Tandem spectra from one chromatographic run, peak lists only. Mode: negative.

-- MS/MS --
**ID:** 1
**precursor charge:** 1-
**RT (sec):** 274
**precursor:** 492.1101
mz, I
78.9579, 7
125.8726, 16
127.8693, 43
128.8771, 9
159.8595, 13
160.8418, 8
162.8387, 19
164.8358, 87
184.8770, 11
200.9756, 7
202.8863, 8
220.8533, 82
243.8279, 7
295.2661, 13
307.9710, 8
381.1073, 47
383.1042, 100
456.1311, 69

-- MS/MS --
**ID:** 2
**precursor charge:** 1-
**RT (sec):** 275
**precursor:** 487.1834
mz, I
73.0397, 66
85.0396, 4
124.0305, 4
160.8416, 44
173.0579, 8
259.1068, 100
277.2617, 4
407.0033, 4
487.1841, 58

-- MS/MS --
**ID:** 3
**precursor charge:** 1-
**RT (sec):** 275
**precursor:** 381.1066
mz, I
96.9590, 6
125.8725, 22
126.8803, 58
128.8775, 2
154.0535, 3
157.8630, 3
208.0766, 4
240.0664, 3
255.2342, 3
300.9911, 2
320.9942, 1
340.9816, 5
357.7573, 1
360.9990, 4
381.1016, 100

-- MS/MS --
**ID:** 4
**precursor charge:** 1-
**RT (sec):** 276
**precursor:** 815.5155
mz, I
93.1029, 30
173.7982, 30
187.9000, 28
257.2277, 43
301.2194, 100
815.5151, 93

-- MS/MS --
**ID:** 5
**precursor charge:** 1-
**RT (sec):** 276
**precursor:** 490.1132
mz, I
70.0785, 3
125.8725, 32
126.8804, 10
127.8695, 4
128.8777, 4
141.8672, 6
155.8837, 8
157.8621, 9
160.8417, 23
162.8386, 100
168.8907, 5
215.8375, 34
381.0562, 5
381.1068, 69
431.1044, 9
454.1337, 13
455.1149, 3
463.2507, 4

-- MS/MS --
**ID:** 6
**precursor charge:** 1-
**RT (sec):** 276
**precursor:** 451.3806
mz, I
60.9222, 7
78.9581, 6
123.8770, 4
140.0109, 3
151.9505, 2
196.0382, 4
254.2589, 3
278.8441, 2
379.1119, 15
389.3782, 6
407.3903, 23
411.0049, 7
431.0092, 8
433.3690, 19
451.3792, 100

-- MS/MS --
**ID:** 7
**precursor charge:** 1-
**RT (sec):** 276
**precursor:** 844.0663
mz, I
181.7989, 39
218.9329, 100
218.9572, 84
280.0142, 40
328.9218, 44
420.8176, 40
649.1295, 41

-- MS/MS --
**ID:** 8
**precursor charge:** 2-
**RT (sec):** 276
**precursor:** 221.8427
mz, I
133.0445, 1
154.9922, 1
162.8387, 18
176.8364, 2
186.8735, 1
194.0424, 1
201.8788, 1
202.8867, 1
203.8318, 2
203.8765, 1
204.8837, 1
218.9286, 2
219.8453, 1
221.8425, 100

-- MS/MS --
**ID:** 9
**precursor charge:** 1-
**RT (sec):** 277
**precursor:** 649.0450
mz, I
213.0144, 2
215.9406, 11
311.8265, 1
347.0112, 2
387.0248, 2
435.0241, 14
492.0399, 1
580.0494, 1
629.0421, 3
649.0463, 100

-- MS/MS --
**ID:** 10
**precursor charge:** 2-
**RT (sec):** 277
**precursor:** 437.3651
mz, I
60.7746, 5
71.7431, 2
72.0204, 2
73.0288, 3
150.2598, 2
152.9952, 7
160.8414, 11
207.5268, 2
215.6916, 30
283.2613, 3
301.7072, 5
376.9865, 3
381.3371, 3
393.7358, 3
396.9962, 5
416.9886, 5
419.3555, 15
437.3627, 100

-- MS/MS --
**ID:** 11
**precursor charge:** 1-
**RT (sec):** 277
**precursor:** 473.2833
mz, I
91.9213, 2
125.8721, 8
149.0966, 10
160.8423, 2
205.1600, 3
216.0978, 9
216.1247, 9
219.8452, 4
311.2003, 6
323.2031, 3
325.2552, 2
409.1824, 2
429.1046, 3
432.9798, 2
452.9917, 3
473.2841, 100

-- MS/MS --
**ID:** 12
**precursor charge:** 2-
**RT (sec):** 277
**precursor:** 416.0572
mz, I
60.7706, 3
160.8418, 12
162.8386, 100
215.7123, 6
215.7384, 6
381.0876, 3
416.0624, 27

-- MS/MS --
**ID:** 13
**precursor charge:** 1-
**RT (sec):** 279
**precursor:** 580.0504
mz, I
65.0383, 1
145.1462, 1
219.0907, 3
367.0361, 9
491.0430, 1
559.0362, 2
560.0434, 1
580.0503, 100

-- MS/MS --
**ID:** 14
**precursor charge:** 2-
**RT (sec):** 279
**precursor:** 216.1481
mz, I
122.8931, 3
125.8725, 100
126.8808, 9
145.0267, 6
157.8626, 27
170.8703, 4
172.9927, 10
184.8595, 3
197.0037, 2
219.0878, 3

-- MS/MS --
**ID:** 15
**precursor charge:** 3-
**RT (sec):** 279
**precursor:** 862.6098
mz, I
301.6561, 100

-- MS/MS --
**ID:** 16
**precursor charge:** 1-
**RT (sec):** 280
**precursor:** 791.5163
mz, I
96.9593, 4
100.9100, 2
134.0545, 2
227.2093, 2
277.2180, 100
284.1275, 2
291.0340, 2
301.7083, 3
513.2883, 8
791.5157, 50

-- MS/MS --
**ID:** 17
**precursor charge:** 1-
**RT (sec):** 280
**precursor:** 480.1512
mz, I
60.9266, 5
78.9581, 9
125.8724, 56
126.8801, 25
141.8677, 13
155.8829, 7
157.8628, 14
159.8781, 3
168.8904, 10
196.0381, 4
215.0348, 6
215.0608, 25
255.2327, 4
283.2648, 36
407.1218, 100
459.9955, 3
461.0015, 3
480.1510, 5

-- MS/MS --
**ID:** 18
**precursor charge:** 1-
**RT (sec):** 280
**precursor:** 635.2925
mz, I
60.9221, 11
60.9253, 6
78.9582, 24
127.9589, 5
141.8665, 4
302.3483, 4
355.8115, 5
367.1659, 21
564.5558, 4
635.2922, 100

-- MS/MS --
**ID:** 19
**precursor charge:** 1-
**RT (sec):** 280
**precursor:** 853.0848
mz, I
60.9165, 21
60.9196, 35
69.0515, 17
84.0440, 16
88.8966, 17
130.9741, 16
213.0139, 16
252.2014, 16
287.3020, 18
408.9729, 19
443.3107, 20
594.1176, 17
702.7961, 29
853.0796, 100

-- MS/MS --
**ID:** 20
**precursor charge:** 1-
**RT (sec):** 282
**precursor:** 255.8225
mz, I
219.8454, 100

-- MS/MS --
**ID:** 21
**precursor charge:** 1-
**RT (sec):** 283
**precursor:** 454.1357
mz, I
59.0128, 3
125.8725, 45
126.8803, 18
141.8676, 9
155.8832, 5
157.8624, 10
159.8784, 2
168.8914, 8
381.1065, 100
454.1347, 5

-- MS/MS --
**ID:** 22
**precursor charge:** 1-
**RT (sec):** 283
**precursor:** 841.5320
mz, I
81.9402, 8
96.9598, 10
283.2441, 23
327.2336, 50
388.8459, 9
513.2907, 25
621.2856, 10
765.8955, 9
841.5319, 100

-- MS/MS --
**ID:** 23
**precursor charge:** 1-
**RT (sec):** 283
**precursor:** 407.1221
mz, I
125.8725, 23
126.8803, 56
157.8624, 3
281.2490, 2
301.7051, 2
326.9863, 2
347.0071, 2
366.9802, 2
367.0183, 1
386.9964, 2
407.1221, 100

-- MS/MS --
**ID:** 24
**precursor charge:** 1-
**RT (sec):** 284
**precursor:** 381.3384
mz, I
96.9589, 7
125.8725, 21
126.8803, 69
154.0517, 2
157.8623, 4
208.0732, 3
240.0629, 3
255.2313, 3
300.9892, 2
340.9801, 5
360.9935, 3
381.3382, 100

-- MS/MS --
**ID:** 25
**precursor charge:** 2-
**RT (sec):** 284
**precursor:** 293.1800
mz, I
60.8149, 1
96.9592, 46
215.4519, 8
252.9867, 3
272.9958, 2
293.1798, 100

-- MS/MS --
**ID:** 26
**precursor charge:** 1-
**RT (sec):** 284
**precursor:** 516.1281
mz, I
62.0122, 3
123.8961, 4
125.8726, 43
126.8801, 15
141.8672, 8
155.8833, 6
157.8628, 10
160.8414, 8
162.8392, 6
168.8910, 9
187.0401, 4
215.7654, 34
215.7912, 9
407.1225, 100
480.1526, 15
507.8812, 5

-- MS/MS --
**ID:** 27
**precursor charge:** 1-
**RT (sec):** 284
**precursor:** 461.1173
mz, I
60.9205, 4
60.9236, 6
89.0419, 79
135.0296, 3
149.0078, 3
162.8393, 6
281.0162, 28
282.9963, 5
301.7052, 5
339.0031, 17
371.0666, 100
375.0271, 4
400.9897, 4
420.9910, 9
440.9951, 11
441.9977, 3
445.0864, 11
461.1238, 7

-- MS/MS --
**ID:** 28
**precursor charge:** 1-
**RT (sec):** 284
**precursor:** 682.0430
mz, I
60.9182, 11
68.0375, 4
92.9949, 7
120.9126, 5
143.0103, 18
213.0144, 43
309.2657, 5
453.0332, 100
529.6720, 5
627.4437, 6
650.0591, 7
682.0441, 48

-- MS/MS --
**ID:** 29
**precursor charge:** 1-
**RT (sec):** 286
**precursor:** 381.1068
mz, I
96.9589, 5
125.8725, 21
126.8803, 63
154.0533, 3
157.8627, 3
208.0755, 3
240.0658, 2
255.2338, 3
314.9885, 2
320.9972, 2
340.9871, 4
360.9996, 3
381.1022, 100

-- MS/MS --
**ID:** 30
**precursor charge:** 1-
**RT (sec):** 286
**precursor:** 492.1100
mz, I
60.9221, 5
125.8724, 6
126.8801, 2
127.8694, 11
128.8773, 4
159.8598, 3
160.8413, 4
162.8386, 100
164.8358, 9
182.9326, 2
184.8753, 3
202.8421, 2
202.8876, 3
220.8535, 22
375.1596, 5
381.1062, 14
383.1042, 30
456.1329, 20

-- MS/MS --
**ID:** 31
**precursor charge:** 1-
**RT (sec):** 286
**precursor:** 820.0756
mz, I
65.9309, 19
219.0737, 43
219.0992, 53
282.2498, 19
469.9809, 18
470.8730, 19
820.0765, 100

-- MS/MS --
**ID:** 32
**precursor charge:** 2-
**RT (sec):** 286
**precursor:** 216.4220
mz, I
60.9272, 4
61.9871, 5
68.9947, 3
122.8938, 3
125.8725, 100
126.8806, 8
145.0263, 15
155.8864, 4
157.8626, 25
170.8706, 3
172.9925, 29
173.0575, 3
176.9970, 5
184.8585, 3
196.9849, 3
197.0032, 8
219.0595, 3
219.0950, 3

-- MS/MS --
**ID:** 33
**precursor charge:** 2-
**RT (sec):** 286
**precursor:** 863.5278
mz, I
153.6019, 29
213.0141, 27
215.5568, 27
407.0236, 26
435.0195, 100
475.0369, 28
486.6582, 27
531.2874, 29
580.0491, 34
629.0509, 28
649.0333, 35
701.5809, 47

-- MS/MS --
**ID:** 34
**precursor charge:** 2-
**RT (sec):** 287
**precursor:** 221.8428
mz, I
127.8698, 1
141.8679, 1
145.8980, 1
154.9921, 1
162.8386, 20
176.8370, 3
184.8766, 1
186.8733, 1
194.0426, 1
202.8862, 1
203.8318, 2
203.8759, 1
204.8841, 1
219.1003, 2
219.8452, 1
221.8425, 100

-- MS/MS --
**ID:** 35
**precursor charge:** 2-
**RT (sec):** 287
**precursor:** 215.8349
mz, I
60.7473, 2
61.9876, 2
125.8724, 100
126.8806, 7
157.8625, 33
170.8702, 4
171.1022, 2
194.9872, 4

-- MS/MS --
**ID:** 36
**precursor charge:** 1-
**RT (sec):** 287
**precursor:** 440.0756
mz, I
160.8416, 100
162.8386, 2
215.9085, 7
405.1057, 3
440.0755, 29

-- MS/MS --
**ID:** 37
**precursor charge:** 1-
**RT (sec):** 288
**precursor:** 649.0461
mz, I
141.0882, 1
163.0466, 1
174.9853, 1
213.0153, 3
286.6956, 1
302.8940, 2
347.0116, 2
435.0226, 19
629.0326, 3
649.0461, 100

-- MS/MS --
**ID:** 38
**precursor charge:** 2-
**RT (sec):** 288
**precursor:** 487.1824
mz, I
60.9260, 13
73.0397, 70
85.0396, 8
96.9589, 8
125.8725, 51
126.8804, 19
141.8672, 13
157.8626, 8
160.8419, 18
168.8913, 13
173.0577, 10
215.0442, 8
215.0690, 61
259.1067, 100
301.7034, 10
414.1662, 99
446.9951, 8
487.1842, 63

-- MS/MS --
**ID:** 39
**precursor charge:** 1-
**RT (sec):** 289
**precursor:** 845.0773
mz, I
60.9198, 100
77.9926, 39
83.1025, 31
214.8454, 40
243.1820, 40
311.0256, 36
702.2498, 54
845.0793, 90

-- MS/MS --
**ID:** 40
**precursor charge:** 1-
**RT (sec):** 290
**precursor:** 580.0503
mz, I
78.9579, 1
80.8723, 1
116.8481, 1
165.9097, 1
182.0223, 1
216.1366, 3
216.1634, 3
241.9766, 1
285.8608, 1
285.9788, 1
367.0360, 6
491.0464, 1
559.0353, 2
560.0443, 1
580.0504, 100

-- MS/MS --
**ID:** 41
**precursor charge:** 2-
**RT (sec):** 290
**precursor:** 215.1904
mz, I
60.5726, 3
116.9952, 3
122.8937, 4
125.8725, 100
126.8806, 7
128.9952, 6
153.1285, 4
157.8626, 30
159.0425, 7
166.9924, 15
170.8706, 5
171.1023, 3
182.8595, 20
194.9877, 28
195.0070, 6
197.1182, 6
218.9852, 5
219.0100, 5

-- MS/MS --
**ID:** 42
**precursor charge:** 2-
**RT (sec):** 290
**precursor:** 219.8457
mz, I
125.8727, 1
129.8663, 2
159.8934, 1
160.8416, 22
184.8760, 2
201.8351, 3
201.8800, 1
202.8870, 2
219.8455, 100
237.8560, 1

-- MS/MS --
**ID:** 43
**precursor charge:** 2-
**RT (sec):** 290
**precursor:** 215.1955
mz, I
60.5689, 3
116.9949, 3
122.8935, 3
125.8724, 100
126.8804, 9
128.9953, 6
137.7476, 2
153.1280, 7
157.8625, 32
159.0423, 5
166.9922, 14
170.8705, 3
182.8591, 21
194.9875, 28
195.0072, 7
197.1183, 5
217.4383, 2
219.0993, 9

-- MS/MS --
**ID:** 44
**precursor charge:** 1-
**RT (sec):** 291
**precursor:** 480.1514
mz, I
78.9580, 5
125.8725, 35
126.8803, 13
140.0115, 3
141.8677, 6
155.8835, 5
157.8625, 4
168.8917, 6
196.0379, 11
283.2647, 100
407.1221, 65
480.1513, 3

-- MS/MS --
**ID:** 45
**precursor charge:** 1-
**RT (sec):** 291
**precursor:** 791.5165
mz, I
60.9249, 5
60.9280, 4
96.9591, 5
215.0435, 40
277.2178, 100
288.2243, 2
329.7483, 3
345.7513, 3
513.2928, 9
791.5151, 59

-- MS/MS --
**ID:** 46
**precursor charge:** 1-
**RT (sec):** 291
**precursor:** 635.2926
mz, I
78.9581, 27
83.8875, 1
101.0033, 1
200.0514, 1
267.1167, 3
337.1577, 2
367.1684, 23
635.2924, 100

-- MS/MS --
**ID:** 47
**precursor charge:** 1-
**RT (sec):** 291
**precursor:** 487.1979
mz, I
73.0398, 20
96.9592, 5
125.8725, 44
126.8803, 19
141.8681, 4
155.8829, 6
157.8622, 11
160.8420, 3
168.8914, 8
173.0585, 3
219.0100, 4
259.1069, 24
414.1660, 100

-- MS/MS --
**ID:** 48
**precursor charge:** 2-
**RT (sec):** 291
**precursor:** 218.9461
mz, I
60.5696, 4
129.8665, 7
132.9898, 5
154.9914, 5
158.8921, 5
159.8931, 5
160.8416, 100
170.9870, 10
174.9898, 27
175.0372, 9
178.9930, 18
184.8769, 6
190.9916, 10
198.9834, 15
198.9996, 19
201.8345, 12
201.8786, 6
202.8872, 6

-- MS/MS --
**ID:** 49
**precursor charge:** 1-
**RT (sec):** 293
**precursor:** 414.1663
mz, I
125.8725, 21
126.8803, 50
157.8624, 3
160.8420, 5
219.0779, 2
219.1033, 1
288.2928, 2
414.1659, 100

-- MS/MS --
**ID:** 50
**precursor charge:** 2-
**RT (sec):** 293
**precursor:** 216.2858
mz, I
60.9214, 5
61.9875, 5
125.8724, 100
126.8806, 9
127.8693, 4
145.0270, 10
155.8858, 2
156.8946, 4
157.8627, 26
166.9926, 2
170.8714, 3
172.9926, 17
176.9964, 3
184.8588, 5
197.0029, 3

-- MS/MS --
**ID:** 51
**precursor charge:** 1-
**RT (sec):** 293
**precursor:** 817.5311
mz, I
60.9177, 29
60.9208, 28
297.1859, 16
303.2343, 100
366.8240, 17
702.2269, 26
817.5305, 49

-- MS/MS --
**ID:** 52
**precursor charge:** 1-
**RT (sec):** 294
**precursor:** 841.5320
mz, I
96.9593, 8
104.9535, 6
216.1635, 14
216.1887, 53
229.1979, 7
283.2432, 31
327.2330, 62
389.3939, 6
513.2885, 26
732.4019, 6
841.5317, 100

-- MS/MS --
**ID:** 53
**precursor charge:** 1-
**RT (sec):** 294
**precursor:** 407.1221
mz, I
125.8724, 22
126.8803, 58
128.8777, 2
157.8627, 3
219.0264, 2
281.2495, 2
407.1221, 100

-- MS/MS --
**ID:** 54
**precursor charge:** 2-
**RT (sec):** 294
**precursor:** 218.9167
mz, I
60.8215, 7
129.8664, 13
132.9894, 5
154.9919, 6
160.8415, 100
170.9869, 12
174.9893, 27
175.0369, 7
178.9931, 19
184.8762, 7
190.9917, 7
198.9816, 14
198.9994, 21
201.8346, 12
201.8788, 5
202.8868, 7
215.4077, 28
215.4339, 14

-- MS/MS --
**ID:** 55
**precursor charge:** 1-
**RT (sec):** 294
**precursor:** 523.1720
mz, I
106.0423, 2
125.8725, 38
126.8801, 12
141.8677, 3
155.8826, 10
157.8624, 7
414.1660, 100
487.1937, 7

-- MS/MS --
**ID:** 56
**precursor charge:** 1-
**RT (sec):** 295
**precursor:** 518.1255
mz, I
81.9931, 4
125.8722, 25
126.8802, 6
127.8694, 43
128.8774, 12
143.8646, 7
157.8629, 7
157.8797, 7
159.8596, 12
168.8905, 4
170.8885, 7
179.8359, 4
215.7539, 6
215.7791, 39
407.1217, 50
409.1196, 100
480.1504, 6
482.1473, 17

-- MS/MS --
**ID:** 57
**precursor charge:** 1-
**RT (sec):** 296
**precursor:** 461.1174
mz, I
89.0419, 77
223.0275, 3
264.9851, 4
281.0162, 28
282.9973, 6
339.0042, 19
355.0338, 9
357.0148, 3
371.0665, 100
375.0268, 2
394.4083, 2
440.9963, 7
445.0851, 10
461.1194, 6

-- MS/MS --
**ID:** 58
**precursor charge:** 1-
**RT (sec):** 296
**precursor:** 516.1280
mz, I
125.8724, 43
126.8801, 11
141.8678, 7
155.8832, 10
157.8628, 10
160.8419, 4
162.8395, 2
168.8905, 6
197.8083, 3
219.1163, 10
345.0956, 2
407.1219, 100
450.7708, 2
480.1519, 13

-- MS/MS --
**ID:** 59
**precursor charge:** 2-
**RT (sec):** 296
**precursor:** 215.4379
mz, I
60.5699, 2
116.9948, 4
122.8935, 3
125.8724, 100
126.8806, 7
127.8692, 2
128.9955, 6
153.1279, 4
157.8625, 28
159.0427, 5
166.9927, 9
167.0110, 2
170.8703, 3
182.8595, 13
194.9876, 15
195.0063, 3
197.1187, 3
219.1176, 7

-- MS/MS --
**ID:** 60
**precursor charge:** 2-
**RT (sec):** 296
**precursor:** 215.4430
mz, I
78.9178, 2
116.9951, 2
122.8937, 3
125.8724, 100
126.8805, 9
128.9953, 6
153.1288, 4
157.8626, 28
159.0422, 3
166.9926, 9
170.8703, 4
171.1019, 3
182.8591, 11
194.9876, 15
195.0072, 4
197.1179, 2
219.0997, 8

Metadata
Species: Danio rerio
Instrument: Thermo Q Exactive HF-X Orbitrap
Sample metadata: material: muscle; time: 4 weeks; genotype: wild type; method: reversed phase C18, positive/negative switching, lipidomics; chromatography: Reversed phase; ACQUITY UPLC BEH C18 (100 x 2.1mm,1.7um)
Project: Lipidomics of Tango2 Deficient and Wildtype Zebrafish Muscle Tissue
